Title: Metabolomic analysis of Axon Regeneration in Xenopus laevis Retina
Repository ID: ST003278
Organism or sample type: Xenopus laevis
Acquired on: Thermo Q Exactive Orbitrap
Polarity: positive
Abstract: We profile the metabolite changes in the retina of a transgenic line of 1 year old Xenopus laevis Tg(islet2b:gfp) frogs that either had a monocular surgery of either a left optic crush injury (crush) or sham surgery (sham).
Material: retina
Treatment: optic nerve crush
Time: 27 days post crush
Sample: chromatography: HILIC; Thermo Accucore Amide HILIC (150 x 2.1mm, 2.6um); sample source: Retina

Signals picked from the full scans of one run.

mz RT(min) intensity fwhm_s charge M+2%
278.2317 0.05 1.3e5 5 - -
336.2732 0.06 2.3e5 5 - -
366.2909 0.06 2.2e5 5 - -
250.2005 0.06 2.0e5 5 - -
550.3485 0.06 1.2e5 4 - -
300.3251 0.17 1.2e6 4 - -
318.2912 0.17 1.2e6 4 1 31
576.4088 0.17 1.2e6 5 1 5
432.2790 0.17 1.2e6 4 1 -
566.3437 0.17 1.1e6 4 1 34
610.3698 0.17 1.1e6 5 1 30
233.2006 0.17 9.8e5 5 1 -
654.3958 0.17 9.7e5 4 1 23
522.3177 0.17 9.7e5 4 1 22
488.3566 0.17 9.5e5 4 1 -
620.4349 0.17 9.0e5 5 1 -
337.1453 0.17 8.1e5 4 - -
256.1746 0.17 7.7e5 4 - -
118.1226 0.17 7.7e5 4 - -
476.3051 0.17 7.6e5 4 1 -
305.1561 0.17 7.6e5 4 1 -
328.2319 0.17 7.5e5 4 1 -
125.1072 0.17 7.5e5 4 1 -
346.3093 0.17 7.4e5 4 1 -
240.1798 0.17 6.5e5 4 1 -
203.1749 0.17 6.4e5 4 1 -
664.4610 0.17 6.2e5 4 1 -
277.1132 0.17 5.8e5 5 - -
308.2421 0.17 5.7e5 4 1 -
196.2055 0.17 5.7e5 4 1 -
79.9902 0.17 5.6e5 4 - -
698.4219 0.17 5.5e5 5 1 25
228.2680 0.17 5.4e5 4 1 -
444.3305 0.17 5.4e5 4 1 -
349.1821 0.17 4.7e5 5 - -
520.3312 0.17 4.7e5 4 1 -
182.1899 0.17 4.6e5 4 - -
478.2915 0.17 4.4e5 4 1 34
472.3619 0.17 4.3e5 4 1 -
296.2423 0.17 4.2e5 4 1 -
372.2580 0.17 4.2e5 5 1 -
336.2733 0.17 4.2e5 4 1 -
69.0453 0.17 4.0e5 4 - -
81.0452 0.17 3.7e5 4 - -
318.2782 0.17 3.6e5 5 1 -
139.1226 0.17 3.5e5 4 - -
208.1174 0.17 3.4e5 4 - -
506.3229 0.17 3.2e5 4 1 -
742.4479 0.17 3.2e5 5 1 36
516.3880 0.17 3.1e5 4 1 -
708.4872 0.17 3.1e5 5 1 -
250.2006 0.17 3.0e5 4 - -
493.3121 0.17 3.0e5 4 1 -
312.2887 0.17 2.9e5 4 1 -
270.2784 0.17 2.9e5 4 1 -
123.0790 0.17 2.8e5 4 - -
437.2343 0.17 2.8e5 5 - -
371.0911 0.17 2.7e5 5 - -
212.1487 0.17 2.7e5 5 - -
416.2841 0.17 2.7e5 4 - -
348.3249 0.17 2.6e5 5 - -
786.4745 0.17 2.6e5 4 1 -
368.4239 0.17 2.5e5 4 1 -
462.2967 0.17 2.5e5 4 1 24
350.1658 0.17 2.5e5 4 - -
130.1588 0.17 2.5e5 5 - -
268.2110 0.17 2.5e5 4 - -
366.2910 0.17 2.4e5 4 1 38
387.0859 0.17 2.4e5 5 1 -
550.3489 0.17 2.4e5 4 1 -
631.2991 0.17 2.3e5 4 - -
95.0607 0.17 2.3e5 4 - -
242.2835 0.17 2.3e5 5 - -
527.2730 0.17 2.2e5 5 - -
564.3573 0.17 2.1e5 5 1 -
641.3644 0.17 2.1e5 5 1 -
553.3120 0.17 2.1e5 5 1 -
285.3271 0.17 2.1e5 4 - -
114.1277 0.17 2.1e5 4 - -
100.1123 0.17 2.1e5 5 - -
428.3358 0.17 2.0e5 4 1 -
405.0520 0.17 2.0e5 4 - -
87.0920 0.17 1.9e5 5 - -
278.2319 0.17 1.9e5 5 - -
330.3145 0.17 1.9e5 5 - -
338.2598 0.17 1.8e5 5 1 -
495.0890 0.17 1.8e5 5 1 -
571.2993 0.17 1.8e5 5 - -
141.1382 0.17 1.8e5 5 - -
111.0917 0.17 1.7e5 4 - -
91.0544 0.17 1.7e5 4 - -
449.2860 0.17 1.6e5 5 - -
453.2083 0.17 1.6e5 4 - -
239.1481 0.17 1.6e5 4 - -
400.3045 0.17 1.5e5 5 - -
270.3146 0.17 1.5e5 4 - -
314.3043 0.17 1.5e5 5 - -
374.3406 0.17 1.5e5 5 1 -
752.5131 0.17 1.5e5 5 1 -
364.3409 0.17 1.4e5 4 - -
312.3615 0.17 1.4e5 5 - -
106.0864 0.17 1.4e5 4 - -
158.1536 0.17 1.4e5 4 - -
479.0943 0.17 1.3e5 4 - -
71.0820 0.17 1.3e5 5 - -
222.1693 0.17 1.3e5 4 - -
602.2351 0.17 1.3e5 4 - -
434.2655 0.17 1.3e5 5 - -
403.1921 0.17 1.3e5 4 - -
460.3101 0.17 1.3e5 4 - -
543.2468 0.17 1.2e5 5 1 -
228.2316 0.17 1.2e5 4 - -
258.2782 0.17 1.2e5 4 - -
326.2526 0.17 1.2e5 5 - -
347.1296 0.17 1.2e5 6 - -
108.0809 0.17 1.1e5 4 - -
277.0768 0.17 1.1e5 4 - -
526.4298 0.17 1.1e5 4 - -
183.1618 0.17 1.1e5 5 - -
327.3805 0.17 1.1e5 4 - -
557.1780 0.17 1.1e5 5 - -
205.1906 0.17 1.1e5 4 - -
550.6269 0.17 1.0e5 4 - -
90.0917 0.17 1.0e5 4 - -
313.3201 0.17 1.0e5 5 - -
274.1699 0.17 1.0e5 4 - -
499.2206 0.17 9.9e4 4 - -
630.2668 0.17 9.7e4 4 - -
282.3147 0.24 1.2e6 5 1 -
217.1041 0.24 6.7e5 5 1 -
118.0862 0.24 5.5e5 5 - -
144.9818 0.24 3.7e5 5 - -
326.3771 0.24 3.1e5 5 - -
153.1382 0.24 2.6e5 5 - -
116.1070 0.24 2.5e5 5 - -
331.2080 0.24 2.5e5 5 - -
313.1975 0.24 2.5e5 5 - -
119.1179 0.24 2.5e5 5 - -
365.1561 0.24 2.4e5 5 1 -
173.0781 0.24 2.1e5 5 - -
155.1441 0.24 2.0e5 5 - -
146.9800 0.24 1.7e5 5 - -
160.1328 0.24 1.5e5 5 - -
195.1222 0.24 1.5e5 5 - -
302.2834 0.24 1.5e5 5 - -
127.1228 0.24 1.4e5 5 - -
179.0348 0.24 1.4e5 5 - -
320.2938 0.24 1.4e5 5 - -
342.3356 0.24 1.4e5 6 - -
719.3514 0.24 1.1e5 5 - -
255.1559 0.24 1.0e5 10 - -
273.1664 0.26 5.6e5 5 - -
261.1301 0.26 4.1e5 5 - -
132.1017 0.26 3.9e5 5 1 17
296.2938 0.26 2.7e5 5 - -
215.1249 0.26 2.5e5 5 - -
597.3382 0.26 2.1e5 5 1 -
537.3381 0.26 2.0e5 6 1 -
132.0030 0.26 1.9e5 5 - -
587.2730 0.26 1.9e5 5 1 -
409.1822 0.26 1.8e5 5 - -
301.3286 0.26 1.6e5 5 - -
321.1300 0.26 1.5e5 5 - -
334.3367 0.26 1.5e5 5 - -
675.3253 0.26 1.3e5 6 - -
509.2859 0.26 1.3e5 5 - -
233.0780 0.26 1.3e5 5 - -
338.1487 0.26 1.3e5 6 - -
685.3903 0.26 1.2e5 5 - -
483.2470 0.26 1.2e5 5 - -
251.1846 0.26 1.1e5 5 - -
277.1042 0.26 1.1e5 9 - -
391.1922 0.26 1.0e5 5 - -
79.9902 0.27 8.3e5 5 - -
87.0921 0.27 2.1e5 5 - -
106.0458 0.27 1.4e5 12 - -
285.3272 0.27 1.1e5 4 - -
121.0162 0.27 9.7e4 4 - -
277.1133 0.47 1.3e6 4 - -
240.1799 0.47 1.2e6 4 - -
228.2680 0.47 1.2e6 4 1 -
118.0863 0.47 1.2e6 4 - -
273.1664 0.47 1.2e6 4 - -
261.1302 0.47 1.1e6 4 - -
79.9902 0.47 1.1e6 4 - -
698.4222 0.47 1.1e6 4 1 20
87.1002 0.47 1.1e6 4 - -
75.1003 0.47 1.1e6 4 - -
476.3052 0.47 1.0e6 4 1 -
372.2581 0.47 9.6e5 4 1 -
349.1822 0.47 9.5e5 4 1 -
196.2055 0.47 9.4e5 4 1 -
664.4612 0.47 9.2e5 4 1 11
318.2783 0.47 9.2e5 4 - -
144.9818 0.47 9.1e5 4 - -
444.3306 0.47 8.8e5 4 1 -
139.1227 0.47 8.7e5 4 - -
326.3772 0.47 8.5e5 4 1 -
308.2422 0.47 8.0e5 4 1 -
472.3619 0.47 7.7e5 4 1 -
